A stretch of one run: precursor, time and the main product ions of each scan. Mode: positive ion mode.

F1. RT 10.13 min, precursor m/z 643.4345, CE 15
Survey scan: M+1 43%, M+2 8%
high (25-100%): 643.4349
low (0-5%): 484.0362

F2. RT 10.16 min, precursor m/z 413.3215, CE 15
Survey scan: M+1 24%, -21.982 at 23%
high (25-100%): 413.3207
low (0-5%): 266.8310

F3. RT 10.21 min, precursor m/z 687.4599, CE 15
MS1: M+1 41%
high (25-100%): 357.0647, 575.1781, 687.4564
mid (5-25%): 188.1515, 195.1284, 317.1722, 317.2080, 318.2103, 319.1839, 319.2120, 319.2212, 369.3535, 417.2513, 420.3256, 482.5013, 488.3169, 503.4084, 537.4644, 544.3381, 559.4808, 563.3422, 619.5266, 644.3793, 648.3668, 667.4196, 669.4258, 675.9007, 681.1792

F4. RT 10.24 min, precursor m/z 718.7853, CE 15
high (25-100%): 55.8913, 98.9516, 156.1673, 159.1191, 184.0744, 289.3034, 316.1362, 334.2737, 353.2306, 353.2397, 359.1737, 383.3268, 383.3359, 390.7759, 400.9448, 401.7473, 405.3719, 436.2437, 453.6649, 498.9714, 529.2970, 631.4346, 634.9642, 679.9814, 685.3237, 709.0998, 718.7748, 718.7960

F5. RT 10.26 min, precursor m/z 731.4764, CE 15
high (25-100%): 364.2215, 366.2393
mid (5-25%): 60.9726, 184.0726, 186.0924, 195.0997, 215.1292, 321.9506, 326.7973, 365.9722, 367.2473, 370.3504, 405.3155, 425.3185, 543.2184, 547.3954, 548.0258, 577.4366, 579.4373, 592.3738, 625.8563, 642.7048, 706.0974, 706.7506, 711.4378, 711.7002, 715.7523, 731.4681

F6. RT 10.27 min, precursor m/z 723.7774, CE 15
high (25-100%): 355.1834, 357.1984, 383.3299, 685.4307, 685.5558, 686.5557
mid (5-25%): 153.0898, 165.0906, 317.2044, 353.2270, 353.2348, 356.2530, 358.2353, 369.3469, 384.3293, 542.3943, 546.2016, 567.3161, 570.3367, 601.5156, 624.6706, 636.7202, 679.0192, 680.3716, 682.0769, 685.5431, 686.4330, 696.7436

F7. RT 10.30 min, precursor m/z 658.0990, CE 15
high (25-100%): 89.0603, 124.0813, 133.0859, 166.0895, 289.1559, 303.0104, 313.6688, 313.8182, 345.9215, 375.1978, 465.1010, 503.0804, 534.9473, 551.3005, 578.3508, 602.1565, 604.3273, 629.9158, 632.0615, 638.0490, 647.0644, 648.3622
mid (5-25%): 210.1134, 380.2290, 433.7096, 435.0084, 486.3774, 646.8074

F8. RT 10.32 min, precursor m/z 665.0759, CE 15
high (25-100%): 67.0003, 133.0852, 159.1161, 227.0888, 309.2788, 369.3529, 370.9648, 380.2295, 420.2298, 425.2765, 496.8359, 550.3268, 552.3256, 561.4054, 608.3014, 617.7037, 627.0652, 629.5316, 632.0335, 632.0554, 642.8378, 644.0463, 647.0653, 647.1562, 649.9251, 665.0757
mid (5-25%): 544.0949, 554.3498

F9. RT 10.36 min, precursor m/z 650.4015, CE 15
high (25-100%): 77.0393, 163.1455, 265.2746, 282.2785, 309.2752, 330.8344, 367.2098, 378.2059, 378.7281, 477.2491, 479.5482, 481.2769, 511.0867, 537.1378, 549.3226, 568.3638, 573.6895, 579.3471, 585.4448, 594.0889, 603.0425, 607.7657, 612.5160, 628.9987, 635.6375, 648.8464, 648.8583, 650.4012

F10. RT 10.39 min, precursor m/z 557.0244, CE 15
high (25-100%): 89.0598, 133.0855, 144.0779, 166.0874, 386.0146, 421.2341, 441.2542, 493.2600, 523.2660
mid (5-25%): 133.0897, 333.1836, 333.1929, 344.6591, 375.1987, 377.2115, 390.1584, 401.2484, 456.3466, 477.0869, 481.2554, 483.1261, 488.3265, 497.3189, 503.2112, 504.8294, 515.2850, 515.4108, 545.5995

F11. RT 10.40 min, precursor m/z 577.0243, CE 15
high (25-100%): 97.1007, 107.0849, 161.1377, 165.0485, 177.1151, 180.0624, 185.0452, 207.0266, 229.1545, 275.1610, 285.7071, 309.1908, 330.3295, 333.1873, 334.1857, 456.5448, 477.3818, 479.1097, 481.2557, 502.3063, 517.4632, 519.2572, 549.2233, 556.2491, 567.2916, 569.3022, 573.9565, 575.5106

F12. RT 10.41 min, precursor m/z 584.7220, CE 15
high (25-100%): 67.0555, 89.0616, 377.2153, 379.7536, 389.2583, 422.6861, 539.9758, 562.3561
mid (5-25%): 156.9392, 298.1714, 308.0405, 361.7793, 394.1924, 395.2063, 403.2056, 423.9602, 441.2100, 491.2626, 502.6924, 523.2250, 549.9603, 559.0090

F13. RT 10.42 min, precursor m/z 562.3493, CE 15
high (25-100%): 89.0599, 104.8777, 150.0228, 165.0477, 178.0983, 200.8620, 249.1820, 279.0933, 309.2744, 320.9326, 349.4265, 361.1975, 369.2943, 399.2419, 411.3101, 426.3278, 445.2476, 461.3154, 495.8896, 519.8658, 525.2802, 525.3061, 527.1556, 529.3766, 530.4103, 533.5898, 542.1595, 562.3510

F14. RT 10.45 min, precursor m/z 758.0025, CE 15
high (25-100%): 184.0742, 716.4545, 724.9512, 758.0050
mid (5-25%): 133.0842, 333.1848, 391.2031, 410.2556, 418.9710, 421.8509, 479.0977, 485.7893, 527.8057, 529.8908, 650.6532, 668.3956, 696.5646, 716.9471, 717.4493, 724.4329, 724.4575, 724.9349, 725.4404, 726.4520, 749.1338, 749.5023, 749.5405, 750.0013

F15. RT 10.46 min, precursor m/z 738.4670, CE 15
high (25-100%): 738.4673
low (0-5%): 199.1675, 314.0078, 323.1959, 369.1682, 369.3488, 373.1931, 378.2199, 385.2419, 467.3757, 501.2999, 610.5416, 613.0840, 621.3864, 637.2598, 639.8820, 644.3906, 648.4966, 652.7112, 655.5239, 674.4161, 684.9568, 695.3742, 697.8535, 714.4131, 727.6028, 728.2856, 733.4601

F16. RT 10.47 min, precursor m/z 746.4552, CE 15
high (25-100%): 746.4541
low (0-5%): 86.9122, 89.0601, 126.9248, 147.1178, 207.1236, 369.3568, 381.6705, 390.2659, 438.2655, 497.5264, 550.3323, 565.3581, 574.1064, 601.5155, 605.1783, 623.2005, 627.7003, 672.0094, 687.3649, 693.5843, 696.4383, 707.3375, 713.4908, 721.9194, 731.5211, 732.5295, 741.4699

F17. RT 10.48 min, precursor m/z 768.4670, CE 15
high (25-100%): 87.0823, 222.1268, 395.7381, 399.7332, 412.2371, 428.0162, 431.3107, 445.9442, 475.2952, 536.3297, 568.1061, 649.5466, 702.9066, 702.9251, 717.4802, 721.1411, 725.5406, 734.5793, 768.4641, 768.4776
mid (5-25%): 125.0985, 395.2293, 459.3056, 471.3841, 647.8575, 725.5603, 734.4289, 766.6334

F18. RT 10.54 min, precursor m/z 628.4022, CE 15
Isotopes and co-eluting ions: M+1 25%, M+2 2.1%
high (25-100%): 628.4025
low (0-5%): 121.1014, 123.1157, 163.1121, 184.0684, 200.8091, 227.1237, 233.7587, 261.1915, 309.1304, 310.2211, 313.3107, 472.3415, 474.5158, 496.3663, 514.2971, 520.3019, 535.2720, 538.7137, 547.9039, 562.5081, 571.2866, 580.9705, 589.7537, 591.1555, 605.3812, 613.3127, 617.3846

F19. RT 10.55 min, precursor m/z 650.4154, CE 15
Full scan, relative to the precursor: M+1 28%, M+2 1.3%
high (25-100%): 131.0854, 147.0640, 165.0463, 169.2070, 189.1267, 199.1685, 221.0813, 265.2692, 329.7175, 341.0190, 359.1998, 401.1891, 421.2556, 445.3837, 455.2671, 474.9536, 485.5576, 508.4099, 537.8114, 568.2452, 582.0250, 584.8701, 607.3741, 607.8886, 611.5262, 615.3747, 642.6556, 650.4146

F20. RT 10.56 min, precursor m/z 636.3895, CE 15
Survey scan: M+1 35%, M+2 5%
high (25-100%): 108.0890, 165.0519, 381.3050, 603.5190, 604.5249, 621.6743, 624.8042, 630.4020, 634.8867, 636.3978
mid (5-25%): 81.0712, 89.0593, 103.0747, 111.1025, 179.0294, 257.9590, 337.2741, 384.0927, 484.5898, 499.6582, 551.3871, 570.3467, 581.3184, 581.3394, 599.4272, 604.5361, 619.4097, 627.8730

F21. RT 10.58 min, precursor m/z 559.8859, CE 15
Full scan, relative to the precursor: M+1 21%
high (25-100%): 89.0575, 165.0468, 177.1107, 195.0990, 227.1384, 264.0252, 274.1241, 280.9134, 333.1834, 334.1105, 346.7603, 356.0019, 379.3902, 383.8661, 422.2272, 432.4936, 439.2473, 463.5372, 471.1494, 486.1649, 515.4059, 524.6007, 526.2871, 530.9651, 541.7972, 545.4354, 550.2614, 551.2866

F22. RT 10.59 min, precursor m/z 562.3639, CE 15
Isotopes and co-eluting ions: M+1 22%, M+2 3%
high (25-100%): 562.3649
mid (5-25%): 165.0460, 195.1017, 264.1107, 511.0468
low (0-5%): 78.0071, 79.0530, 144.9014, 195.0624, 195.0952, 211.0897, 241.2425, 284.2312, 312.9040, 326.3426, 330.1420, 335.0929, 360.8753, 372.7838, 372.8396, 374.1648, 375.2263, 393.2485, 406.3139, 407.8176, 438.8814, 503.3732, 527.1046

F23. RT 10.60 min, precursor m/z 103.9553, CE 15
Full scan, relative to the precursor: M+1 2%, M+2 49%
high (25-100%): 84.2009, 85.7147, 91.8656

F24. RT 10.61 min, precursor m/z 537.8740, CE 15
high (25-100%): 69.0688, 81.0713, 133.0848, 289.1629, 302.0558, 327.9618, 340.2943, 355.3218, 377.2065, 384.1406, 400.2102, 413.0068, 413.1862, 437.2831, 442.3619, 454.1005, 496.8323, 497.2776, 529.4003
mid (5-25%): 109.0991, 150.0195, 316.1140, 349.3179, 366.0042, 419.2227, 452.0149, 459.2518, 511.3629

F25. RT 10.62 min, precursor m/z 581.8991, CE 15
high (25-100%): 119.0847, 121.1014, 166.0473, 203.0872, 226.2268, 369.9660, 395.3101, 398.2536, 458.3501, 458.9069, 473.2454, 475.0031, 475.4514, 481.2048, 509.8428, 529.2998
mid (5-25%): 255.7202, 282.0539, 299.1796, 314.3172, 355.2379, 361.1992, 398.2444, 403.2379, 511.2445, 527.3807

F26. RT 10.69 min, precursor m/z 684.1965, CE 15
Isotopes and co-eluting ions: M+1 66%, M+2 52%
high (25-100%): 221.0831, 266.9972, 281.0499, 317.2071, 341.0148, 355.0660, 429.0852, 430.0858, 684.1978
mid (5-25%): 73.0476, 147.0639, 149.0450, 207.0311, 223.0807, 225.0390, 239.0899, 267.9985, 282.0511, 299.0595, 319.2245, 342.0143, 342.0214, 343.0199, 355.0735, 356.0690, 357.0663, 400.9811, 431.0824

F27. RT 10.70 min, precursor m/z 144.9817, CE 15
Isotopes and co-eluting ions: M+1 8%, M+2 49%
high (25-100%): 82.9394, 103.9513, 103.9566, 105.9541, 131.0706, 132.0687
mid (5-25%): 64.9275, 130.0667

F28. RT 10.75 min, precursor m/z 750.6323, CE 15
high (25-100%): 96.0901, 131.1060, 133.0851, 146.1045, 149.1347, 151.0759, 161.1333, 189.1637, 191.1810, 217.1984, 231.1406, 265.2170, 271.2447, 280.2386, 285.2528, 343.2072, 369.3529, 370.3594, 382.1776, 384.1772, 409.3261, 485.3924, 563.4774, 627.4011, 673.5940, 673.6575, 700.6505, 710.5757

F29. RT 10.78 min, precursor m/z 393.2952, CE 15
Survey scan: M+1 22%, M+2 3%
high (25-100%): 393.2958
low (0-5%): 71.0288, 200.2354, 238.1507, 241.1945, 253.0779, 257.0824, 281.1733, 300.0059, 300.8840, 321.0804, 321.7400, 323.6866, 323.7448, 331.0803, 334.1535, 361.3818

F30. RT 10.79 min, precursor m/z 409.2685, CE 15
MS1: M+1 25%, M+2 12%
high (25-100%): 72.9410, 89.9576, 128.9549, 135.9289, 139.0711, 143.0849, 147.0881, 157.9663, 166.1196, 171.1206, 189.0114, 202.0470, 226.9129, 233.1211, 251.0497, 253.0781, 283.0313, 297.1984, 302.2573, 320.0619, 327.0498, 329.2635, 339.9214, 355.1161, 377.1896
mid (5-25%): 209.8896, 240.1152, 250.1713

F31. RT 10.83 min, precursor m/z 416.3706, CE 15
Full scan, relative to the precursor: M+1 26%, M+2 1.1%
high (25-100%): 50.0609, 52.9665, 84.0902, 135.1150, 136.0828, 147.0903, 165.0446, 173.0788, 184.1129, 211.0498, 249.0702, 251.9992, 341.1049, 362.1845, 362.1960, 387.2856

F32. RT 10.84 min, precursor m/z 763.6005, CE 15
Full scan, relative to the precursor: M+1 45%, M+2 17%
high (25-100%): 178.1169, 184.0705, 189.0896, 264.1528, 268.1530, 351.2164, 384.1943, 393.2190, 393.7866, 398.2734, 432.2717, 597.0488, 598.3781, 625.5114, 654.2612, 663.4133, 665.4130, 670.9527, 697.4111, 717.4018, 717.6003, 720.3555, 723.5986, 729.2573, 731.4694, 740.4724, 744.8068, 763.5898

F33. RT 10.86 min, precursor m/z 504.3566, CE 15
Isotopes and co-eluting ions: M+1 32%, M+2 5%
high (25-100%): 235.0500, 291.1128, 347.1772, 403.2367
mid (5-25%): 235.0563, 236.0584, 292.1140, 348.1780, 349.1799, 377.1812, 431.0933, 459.2963, 460.3099, 504.3628
low (0-5%): 95.0472, 97.1233, 236.0488, 246.0048, 292.1226, 295.2048, 321.1253, 328.2352, 329.1736, 358.0754, 404.2332, 404.2482, 454.1921, 465.3055

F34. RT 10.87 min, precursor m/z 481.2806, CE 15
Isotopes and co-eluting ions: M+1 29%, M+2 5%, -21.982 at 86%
high (25-100%): 481.2811
mid (5-25%): 352.7297, 423.3170
low (0-5%): 76.9873, 77.0374, 97.0641, 104.0310, 146.1513, 159.0648, 165.0520, 169.8669, 232.2807, 299.1730, 331.0247, 361.8711, 362.1616, 375.9042, 378.8008, 386.2156, 388.7027, 412.6912, 436.8966, 442.2977, 443.3001, 460.7118, 465.9660, 477.4008

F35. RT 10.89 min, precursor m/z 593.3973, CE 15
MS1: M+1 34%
high (25-100%): 593.3979
mid (5-25%): 481.2740
low (0-5%): 313.2361, 314.2412, 369.1505, 460.7340, 482.2784

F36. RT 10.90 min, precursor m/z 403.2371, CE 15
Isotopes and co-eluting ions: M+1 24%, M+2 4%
high (25-100%): 142.0742, 163.0314, 166.0559, 238.7654, 248.1600, 251.0522, 265.1805, 271.0961, 277.1207, 281.9256, 283.2630, 295.0834, 306.1835, 319.1180, 347.1685, 359.1602, 394.7630
mid (5-25%): 165.0446, 166.1080, 197.1115, 267.1810

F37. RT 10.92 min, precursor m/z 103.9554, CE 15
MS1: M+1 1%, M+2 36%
high (25-100%): 58.9278, 59.9659, 86.0138, 90.0019, 96.0241

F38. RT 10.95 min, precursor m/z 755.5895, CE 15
high (25-100%): 184.0735, 387.1745, 436.9240, 695.5620, 696.5668, 755.5942
mid (5-25%): 86.0976, 103.0756, 124.9991, 316.2081, 349.3876, 376.3074, 390.2426, 485.3969, 553.6641, 592.4796, 605.3509, 629.9417, 695.1519, 695.5760, 696.5845, 697.5671, 725.4261, 727.7119, 730.1226, 750.4647, 751.4665, 752.3966

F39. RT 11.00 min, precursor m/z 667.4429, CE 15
high (25-100%): 81.0704, 87.0448, 89.0595, 133.0841, 166.0936, 235.9157, 296.0373, 312.9099, 314.2427, 377.2114, 388.0840, 393.2072, 419.2381, 449.7303, 455.3379, 480.7004, 505.7953, 507.2666, 517.3510, 567.6133, 634.4072, 640.4125, 642.3817, 642.7741, 646.7264, 661.7648, 662.7662, 667.4434

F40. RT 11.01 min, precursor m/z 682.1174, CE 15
high (25-100%): 89.0590, 133.0863, 144.0757, 188.1028, 289.1644, 317.2059, 341.0161, 377.2171, 429.0869, 496.9395, 525.2828, 575.3644, 577.8586, 581.8036, 656.4222, 661.3995, 661.7262, 661.7427, 663.0794, 669.4949, 670.3627, 675.0793, 676.0422, 678.2043
mid (5-25%): 421.2388, 575.9039, 654.3982, 676.7727

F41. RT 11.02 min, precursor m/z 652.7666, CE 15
high (25-100%): 89.0598, 133.0871, 144.0779, 177.1133, 210.1188, 336.2542, 375.1964, 377.2117, 382.8306, 437.2393, 457.3079, 491.3056, 499.3562, 531.3439, 549.3872, 563.6755, 585.2697, 604.3362, 611.3200, 611.3334, 613.3300, 617.4520, 626.8438, 627.0403, 627.0541, 632.3848, 633.0594, 649.3589

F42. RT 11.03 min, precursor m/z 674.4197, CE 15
high (25-100%): 102.0648, 109.1026, 138.0699, 144.0746, 153.0882, 154.0957, 297.2963, 338.3343, 338.3454, 375.2110, 427.2973, 459.2707, 481.3005, 508.1461, 532.3530, 601.1182, 609.3527, 613.3396, 616.4678, 620.4114, 630.1116, 634.4371, 637.3762, 647.7223, 652.0433, 659.9018, 668.7530, 672.9173

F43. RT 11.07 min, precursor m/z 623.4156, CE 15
high (25-100%): 56.0147, 89.0594, 133.0872, 199.0971, 264.2631, 265.2732, 377.2169, 421.2443, 552.9295, 560.4745, 565.5084, 578.8445, 579.3981, 582.7789, 603.0219, 603.0339, 603.3625
mid (5-25%): 56.0771, 166.1010, 221.1351, 264.2707, 265.2002, 333.1913, 426.7274, 495.5927, 574.3828, 581.3057, 623.4131

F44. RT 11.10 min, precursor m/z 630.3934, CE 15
high (25-100%): 139.0735, 170.8443, 241.1003, 264.2763, 346.1948, 372.0932, 377.2079, 438.2589, 454.5557, 456.1740, 459.7275, 464.7314, 493.2939, 501.4957, 513.3608, 515.3862, 521.5411, 538.0145, 541.6346, 554.3527, 563.4419, 568.3394, 573.6783, 584.4532, 585.6107, 603.0208, 608.3527, 614.5295

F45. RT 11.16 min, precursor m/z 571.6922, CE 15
high (25-100%): 96.0905, 97.1002, 162.1359, 207.0952, 213.1478, 370.3379, 417.2508, 479.2441, 500.1384, 556.4410, 561.5500
mid (5-25%): 219.1708, 227.8371, 307.1068, 477.1484, 482.1407, 526.3904, 533.3558, 553.3737, 555.4349, 569.3034

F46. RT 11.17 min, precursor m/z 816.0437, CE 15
high (25-100%): 184.0741, 782.4709, 782.9766, 816.0512
mid (5-25%): 86.0979, 102.0682, 159.0436, 185.0770, 497.3253, 508.3333, 526.4575, 528.5955, 603.2002, 633.2012, 708.9645, 730.4594, 730.9730, 731.4599, 732.1925, 765.1346, 774.4834, 774.5041, 774.9962, 775.5005, 782.2204, 783.4847, 783.9811, 816.0355

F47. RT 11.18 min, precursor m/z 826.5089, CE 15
high (25-100%): 767.4964, 826.5129
mid (5-25%): 94.0783, 235.2180, 302.2175, 304.6909, 355.2439, 360.3693, 363.2993, 480.2939, 483.7968, 517.0791, 542.3604, 671.9313, 681.9660, 690.4904, 725.5557, 746.4392, 747.3403, 747.4534, 754.0021, 759.9637, 760.4577, 760.9822, 761.4705, 791.9736, 793.4722, 812.7059

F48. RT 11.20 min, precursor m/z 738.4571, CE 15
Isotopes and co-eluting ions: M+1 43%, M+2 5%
high (25-100%): 738.4574
low (0-5%): 623.3865, 660.0665, 689.5494, 703.9216, 708.4506, 709.4595, 724.9435, 732.0328, 733.4658, 735.9866

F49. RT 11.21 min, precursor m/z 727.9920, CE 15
high (25-100%): 694.4352, 719.9900, 727.9850
mid (5-25%): 89.0597, 177.1112, 332.1788, 333.1890, 377.2108, 377.2191, 419.2220, 421.2379, 437.2294, 471.3289, 493.0563, 607.3829, 657.3550, 686.4521, 686.9358, 687.4454, 694.9367, 694.9493, 695.4225, 695.4426, 695.9340, 701.3891, 710.5562, 719.4777, 720.9755

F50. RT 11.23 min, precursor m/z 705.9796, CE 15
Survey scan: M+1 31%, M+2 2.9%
high (25-100%): 705.9719
mid (5-25%): 89.0594, 133.0828, 133.0871, 138.0964, 166.0887, 284.1419, 287.1476, 402.2991, 407.7958, 421.2397, 463.2469, 485.3478, 495.2680, 551.3261, 583.8753, 617.0057, 626.5195, 627.4809, 663.4536, 664.4344, 664.9363, 672.4201, 697.4547, 697.4644, 697.9608, 697.9825, 705.9894

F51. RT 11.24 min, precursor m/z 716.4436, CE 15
high (25-100%): 716.4462
low (0-5%): 257.1294, 291.7722, 375.7203, 385.2547, 435.9378, 485.0981, 512.9997, 532.9349, 551.4190, 557.5978, 585.3673, 586.9387, 605.8780, 608.8754, 626.0706, 627.8740, 639.3732, 642.4241, 642.6989, 644.5735, 649.0678, 680.4313, 681.4024, 681.4202, 686.4470, 691.7378, 701.9446

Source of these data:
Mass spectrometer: Waters SYNAPT G2-S
